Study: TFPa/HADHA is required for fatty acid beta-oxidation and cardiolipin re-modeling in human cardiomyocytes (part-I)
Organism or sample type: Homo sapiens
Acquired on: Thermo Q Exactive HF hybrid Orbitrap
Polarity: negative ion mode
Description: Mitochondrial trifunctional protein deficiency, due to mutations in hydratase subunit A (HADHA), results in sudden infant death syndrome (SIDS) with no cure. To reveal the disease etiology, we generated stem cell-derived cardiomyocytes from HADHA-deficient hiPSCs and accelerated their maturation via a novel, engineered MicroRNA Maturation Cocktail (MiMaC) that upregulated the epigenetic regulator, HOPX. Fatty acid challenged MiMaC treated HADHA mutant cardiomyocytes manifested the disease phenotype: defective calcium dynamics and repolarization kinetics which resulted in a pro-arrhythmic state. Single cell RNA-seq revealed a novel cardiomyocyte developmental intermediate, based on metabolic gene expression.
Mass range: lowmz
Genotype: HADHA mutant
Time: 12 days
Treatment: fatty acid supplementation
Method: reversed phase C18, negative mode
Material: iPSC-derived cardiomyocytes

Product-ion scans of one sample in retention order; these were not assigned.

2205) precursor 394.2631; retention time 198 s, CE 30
- Tall (30-100%): 85.9472 92.5618 104.2154 109.1934 114.4136 220.6896 259.3611 284.5103 334.2732

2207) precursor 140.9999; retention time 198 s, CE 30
- Tall (30-100%): 89.8719 94.0676

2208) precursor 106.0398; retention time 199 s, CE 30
- Tall (30-100%): 106.0398
- Short (0-5%): 92.1420 104.4749

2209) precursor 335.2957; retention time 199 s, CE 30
- Tall (30-100%): 335.2957
- Short (0-5%): 217.8245 265.0492

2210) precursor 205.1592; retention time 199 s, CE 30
- Tall (30-100%): 205.1594
- Short (0-5%): 95.0609 105.0445 110.9495 116.0432

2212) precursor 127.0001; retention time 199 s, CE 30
- Tall (30-100%): 75.6434 92.1690 95.4933

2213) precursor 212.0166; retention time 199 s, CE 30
- Tall (30-100%): 146.0966 148.1122
- Medium (5-30%): 92.0493 134.0270 136.0426 141.0005 156.0115

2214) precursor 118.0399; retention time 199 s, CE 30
- Tall (30-100%): 91.0289 118.0398
- Medium (5-30%): 100.9245

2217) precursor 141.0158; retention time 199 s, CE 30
- Tall (30-100%): 71.2738 72.7077 116.3757 141.0194

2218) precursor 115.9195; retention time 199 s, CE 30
- Tall (30-100%): 89.0133 115.9197
- Medium (5-30%): 86.9924

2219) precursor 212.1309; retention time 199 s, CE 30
- Tall (30-100%): 141.0004 146.0965 148.1122
- Medium (5-30%): 92.0493 136.0425 156.0115

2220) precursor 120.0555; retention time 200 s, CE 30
- Tall (30-100%): 120.0554
- Medium (5-30%): 84.0639 110.9212

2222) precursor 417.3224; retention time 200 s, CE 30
- Tall (30-100%): 335.2956
- Medium (5-30%): 127.7814 158.0931 256.1002

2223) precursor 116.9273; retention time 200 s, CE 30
- Tall (30-100%): 116.9270
- Medium (5-30%): 99.9245
- Short (0-5%): 90.0085

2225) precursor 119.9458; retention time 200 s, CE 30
- Tall (30-100%): 79.0289 81.0340 87.4195 106.3199

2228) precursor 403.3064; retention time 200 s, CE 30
- Tall (30-100%): 217.5680 403.3103
- Medium (5-30%): 82.8313 140.5065 163.5171 331.2666 335.2971

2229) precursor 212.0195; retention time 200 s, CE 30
- Tall (30-100%): 141.0005 146.0965 148.1122
- Medium (5-30%): 92.0492 136.0425 156.0117

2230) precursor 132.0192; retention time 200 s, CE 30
- Tall (30-100%): 77.0132 84.6747 91.0288
- Medium (5-30%): 70.1994 81.5883 89.4259 118.4592

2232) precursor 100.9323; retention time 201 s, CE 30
- Tall (30-100%): 99.9246 100.9324

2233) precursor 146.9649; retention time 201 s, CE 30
- Tall (30-100%): 84.2128

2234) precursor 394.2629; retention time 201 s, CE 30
- Tall (30-100%): 72.7701 81.2492 83.3697 85.8116 179.2652 217.9441 217.9648 344.9124

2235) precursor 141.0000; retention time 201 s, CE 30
- Tall (30-100%): 77.4298 91.8148

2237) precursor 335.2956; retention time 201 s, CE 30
- Tall (30-100%): 335.2957
- Short (0-5%): 265.0495

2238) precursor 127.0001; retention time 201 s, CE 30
- Tall (30-100%): 83.7956 88.3233 99.0381

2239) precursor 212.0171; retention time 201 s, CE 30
- Tall (30-100%): 92.0493 141.0005 146.0964 148.1122
- Medium (5-30%): 136.0427 156.0116

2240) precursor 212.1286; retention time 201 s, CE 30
- Tall (30-100%): 141.0005 146.0965 148.1122
- Medium (5-30%): 92.0494 134.0269 136.0427 156.0114

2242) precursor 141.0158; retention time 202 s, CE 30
- Tall (30-100%): 74.0297 77.9517 80.0456 84.9636 93.9733 102.0945 110.1039 115.0587 125.9297 141.0196

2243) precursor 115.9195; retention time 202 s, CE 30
- Tall (30-100%): 89.0133 115.9193
- Medium (5-30%): 99.9242

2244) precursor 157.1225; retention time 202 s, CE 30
- Tall (30-100%): 113.9250 157.1225
- Medium (5-30%): 98.9380
- Short (0-5%): 114.9329 116.0242 130.0396

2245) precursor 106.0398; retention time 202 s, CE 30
- Tall (30-100%): 106.0400
- Short (0-5%): 79.0287 89.0815 90.0088

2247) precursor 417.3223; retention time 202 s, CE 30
- Tall (30-100%): 194.9538 217.5619 387.8441

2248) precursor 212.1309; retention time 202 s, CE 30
- Tall (30-100%): 92.0493 146.0966 148.1122
- Medium (5-30%): 136.0426 141.0005 156.0115

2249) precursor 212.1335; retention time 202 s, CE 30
- Tall (30-100%): 141.0004 146.0965 148.1122
- Medium (5-30%): 92.0494 136.0429 156.0114

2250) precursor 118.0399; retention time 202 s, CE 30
- Tall (30-100%): 91.0290 118.0401
- Medium (5-30%): 100.9246

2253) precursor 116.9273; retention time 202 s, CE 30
- Tall (30-100%): 116.9271
- Medium (5-30%): 99.9245
- Short (0-5%): 90.0084

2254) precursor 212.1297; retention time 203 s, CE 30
- Tall (30-100%): 146.0965 148.1122
- Medium (5-30%): 92.0493 136.0426 141.0003 156.0113

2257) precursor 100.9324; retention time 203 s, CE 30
- Tall (30-100%): 100.9323
- Short (0-5%): 89.0377

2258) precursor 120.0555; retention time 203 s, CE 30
- Tall (30-100%): 120.0555
- Medium (5-30%): 72.0432 79.0291

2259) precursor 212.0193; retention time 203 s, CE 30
- Tall (30-100%): 146.0965 148.1121
- Medium (5-30%): 92.0493 134.0272 136.0426 141.0003 156.0114

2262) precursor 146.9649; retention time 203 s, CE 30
- Tall (30-100%): 70.9419 71.1051 75.0953 82.0091 84.0935 90.8782 92.0659 98.0202 105.0257 110.9621 111.1480 112.8733 115.1265 121.9158

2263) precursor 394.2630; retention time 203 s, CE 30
- Tall (30-100%): 76.0399 181.9787 222.0608 236.9636 255.0985 339.2448

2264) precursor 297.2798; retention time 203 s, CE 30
- Tall (30-100%): 297.2798
- Short (0-5%): 92.9266 115.1465 146.1137 146.9949 217.9564

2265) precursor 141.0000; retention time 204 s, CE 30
- Tall (30-100%): 76.4063 104.6241

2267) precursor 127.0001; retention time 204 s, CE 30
- Tall (30-100%): 75.1275 80.1668

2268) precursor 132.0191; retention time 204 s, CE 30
- Tall (30-100%): 77.0132 91.0288
- Medium (5-30%): 107.8633

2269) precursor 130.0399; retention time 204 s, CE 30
- Tall (30-100%): 89.0135 130.0402
- Medium (5-30%): 78.3764 101.2678

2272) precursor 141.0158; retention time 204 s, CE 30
- Tall (30-100%): 70.9519 72.0576 114.0083 141.0197

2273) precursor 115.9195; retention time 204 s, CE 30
- Tall (30-100%): 89.0133 115.9194
- Medium (5-30%): 99.9247

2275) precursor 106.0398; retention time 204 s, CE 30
- Tall (30-100%): 106.0399
- Short (0-5%): 78.6449

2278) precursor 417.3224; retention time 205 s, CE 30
- Tall (30-100%): 104.6989 217.5730
- Medium (5-30%): 93.0448 93.1563 107.4468 109.8768 120.3551

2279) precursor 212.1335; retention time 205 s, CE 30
- Tall (30-100%): 146.0965 148.1122
- Medium (5-30%): 92.0493 136.0425 141.0005 156.0114
